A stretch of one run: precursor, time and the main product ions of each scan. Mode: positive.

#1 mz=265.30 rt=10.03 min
high, 33-100%	57.068, 58.064, 104.069, 105.069, 119.085, 131.083, 143.082, 145.097, 145.101, 157.100, 159.114, 161.096, 171.113, 171.116, 172.108, 172.111, 183.114, 197.132

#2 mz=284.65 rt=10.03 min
high, 33-100%	95.083, 105.067, 107.084, 119.084, 133.101, 137.092, 137.096, 145.099, 145.102, 155.085, 157.100, 169.101, 203.069, 225.120, 225.127, 271.166, 271.173, 279.090

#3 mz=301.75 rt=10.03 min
high, 33-100%	91.054, 105.066, 105.069, 107.084, 119.085, 131.083, 133.100, 135.078, 145.099, 157.100, 177.123, 181.099, 183.113, 266.091, 294.234, 294.241, 294.251, 297.184

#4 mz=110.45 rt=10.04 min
high, 33-100%	58.064
mid, 8-33%	51.021, 55.053, 59.071, 62.927, 64.925, 65.037, 67.052, 77.037, 79.052, 91.050, 91.053
low, 0-8%	55.056, 81.068, 91.057, 93.045, 105.066, 105.069

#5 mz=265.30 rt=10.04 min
high, 33-100%	57.068, 57.070, 58.064, 95.084, 104.068, 104.072, 105.069, 119.085, 131.081, 131.085, 143.083, 145.097, 145.102, 147.077, 157.098, 171.115, 172.109, 172.115

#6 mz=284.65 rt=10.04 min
high, 33-100%	95.081, 107.081, 109.101, 119.081, 119.084, 119.087, 133.097, 137.089, 137.092, 137.099, 145.097, 145.102, 157.100, 201.044, 203.069, 203.073, 225.127, 271.169

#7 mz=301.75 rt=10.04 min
high, 33-100%	55.053, 109.060, 119.082, 119.085, 133.100, 145.099, 145.102, 147.115, 157.096, 157.101, 159.116, 171.113, 183.111, 237.128, 266.098, 294.239, 294.243, 297.222

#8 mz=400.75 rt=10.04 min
high, 33-100%	373.193, 373.198, 373.203, 375.197, 375.216, 377.206, 383.184, 383.214, 385.231, 387.185, 387.212, 387.218, 389.187, 389.193, 393.244, 395.184, 399.212, 399.226

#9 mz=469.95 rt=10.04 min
high, 33-100%	439.208, 439.231, 439.237, 443.194, 443.203, 443.247, 445.218, 453.225, 455.205, 455.217, 457.220, 457.232, 457.247, 459.194, 459.224, 459.233, 459.239, 461.215

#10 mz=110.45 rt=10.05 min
high, 33-100%	58.064, 59.072
mid, 8-33%	51.022, 55.052, 62.927, 65.037, 67.052, 77.037, 79.053, 91.053
low, 0-8%	53.037, 64.924, 80.970, 80.972, 81.068, 93.045, 105.066, 105.069

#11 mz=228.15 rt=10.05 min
high, 33-100%	55.052, 81.068, 91.053, 93.069, 95.084, 105.069, 107.084, 117.067, 119.081, 119.084, 129.066, 129.069, 131.085, 133.097, 143.082, 145.097, 145.101, 157.098

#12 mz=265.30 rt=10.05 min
high, 33-100%	57.068, 58.064, 58.066, 104.069, 105.070, 105.073, 119.085, 131.083, 131.086, 143.080, 143.085, 145.097, 157.100, 171.115, 171.118, 172.109, 172.115, 215.140

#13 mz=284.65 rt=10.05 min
high, 33-100%	93.068, 95.085, 105.067, 107.081, 107.083, 107.086, 119.085, 121.097, 131.083, 137.091, 137.094, 143.080, 143.085, 157.096, 157.100, 173.092, 203.069, 203.073

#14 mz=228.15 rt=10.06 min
high, 33-100%	55.053, 79.053, 91.051, 91.054, 93.069, 105.069, 107.081, 107.084, 119.082, 119.085, 128.058, 129.067, 131.081, 133.098, 142.074, 143.083, 145.099, 157.100

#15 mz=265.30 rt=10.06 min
high, 33-100%	57.067, 58.063, 104.067, 104.069, 105.069, 117.067, 119.084, 131.083, 131.086, 133.097, 143.082, 143.087, 145.099, 155.083, 157.100, 159.080, 172.111, 215.142

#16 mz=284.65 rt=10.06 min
high, 33-100%	95.083, 105.069, 107.083, 119.085, 121.100, 131.085, 133.097, 133.100, 135.080, 137.092, 137.096, 145.095, 145.099, 149.096, 157.100, 169.099, 173.096, 279.090

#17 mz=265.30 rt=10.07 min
high, 33-100%	57.068, 58.063, 105.064, 105.069, 105.071, 107.083, 119.082, 131.085, 133.098, 143.080, 143.085, 145.097, 145.102, 157.100, 159.077, 159.116, 172.113, 215.138

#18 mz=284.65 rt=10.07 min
high, 33-100%	105.067, 105.070, 107.081, 107.086, 119.084, 131.085, 133.101, 137.092, 143.082, 145.095, 145.099, 149.093, 157.100, 159.112, 159.117, 171.111, 175.110, 201.042

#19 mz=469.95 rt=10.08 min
high, 33-100%	439.228, 443.197, 443.233, 443.241, 445.212, 445.218, 445.245, 447.237, 453.224, 455.244, 457.175, 457.211, 457.250, 459.230, 461.245, 467.231, 467.237, 467.243

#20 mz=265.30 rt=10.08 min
high, 33-100%	105.066, 105.070, 107.083, 117.067, 119.081, 119.085, 131.081, 131.086, 133.101, 143.082, 145.097, 157.094, 157.098, 159.114, 161.094, 169.097, 171.113, 199.106

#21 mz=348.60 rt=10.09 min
high, 33-100%	93.068, 105.067, 107.084, 119.084, 121.099, 145.099, 149.093, 159.114, 329.174, 331.186, 331.196, 337.183, 339.194, 341.173, 343.183, 343.188, 345.159, 345.198

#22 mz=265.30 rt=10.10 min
high, 33-100%	105.067, 107.081, 119.084, 128.061, 129.067, 131.083, 131.086, 133.100, 135.078, 143.082, 145.099, 147.079, 157.098, 159.116, 169.099, 171.115, 183.115, 185.094

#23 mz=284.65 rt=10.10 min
high, 33-100%	81.066, 95.084, 105.069, 107.083, 109.098, 119.079, 119.084, 131.083, 137.094, 145.097, 149.095, 157.098, 161.098, 169.099, 171.115, 201.042, 213.125, 279.095

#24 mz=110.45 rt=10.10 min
high, 33-100%	58.064
mid, 8-33%	51.022, 55.053, 59.072, 62.927, 65.036, 67.052, 77.037, 77.039, 79.052, 79.053, 80.971, 91.053
low, 0-8%	64.925, 93.043, 93.046, 105.066, 105.069

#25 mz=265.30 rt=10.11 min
high, 33-100%	91.051, 105.067, 117.067, 119.082, 119.085, 131.083, 133.101, 143.084, 145.099, 155.083, 157.098, 157.103, 159.077, 159.114, 161.093, 171.115, 211.107, 259.166

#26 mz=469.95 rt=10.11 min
high, 33-100%	437.230, 439.205, 441.216, 441.228, 443.197, 445.221, 445.257, 449.250, 453.219, 455.193, 455.208, 455.238, 455.244, 457.208, 457.214, 459.191, 459.210, 459.237

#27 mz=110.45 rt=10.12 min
high, 33-100%	58.064
mid, 8-33%	55.052, 59.072, 62.927, 65.037, 67.053, 77.037, 79.052, 80.970, 80.973, 91.053
low, 0-8%	51.021, 64.924, 64.926, 65.041, 93.043, 93.046, 105.069

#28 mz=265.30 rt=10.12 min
high, 33-100%	91.051, 105.067, 105.070, 117.067, 117.070, 119.082, 129.066, 131.083, 133.098, 142.074, 143.082, 145.099, 157.098, 157.102, 159.116, 169.095, 169.102, 171.113

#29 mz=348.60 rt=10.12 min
high, 33-100%	107.083, 119.084, 121.097, 133.100, 145.099, 147.077, 157.102, 159.114, 161.094, 169.097, 329.176, 331.191, 333.197, 335.181, 341.204, 343.188, 345.162, 345.180

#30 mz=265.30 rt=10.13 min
high, 33-100%	81.068, 105.067, 107.083, 117.067, 119.085, 131.083, 133.097, 133.101, 143.082, 143.087, 145.099, 155.083, 157.094, 157.098, 157.102, 159.114, 171.118, 183.116

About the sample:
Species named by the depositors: Water
Material: river water passive sampler extract
Method: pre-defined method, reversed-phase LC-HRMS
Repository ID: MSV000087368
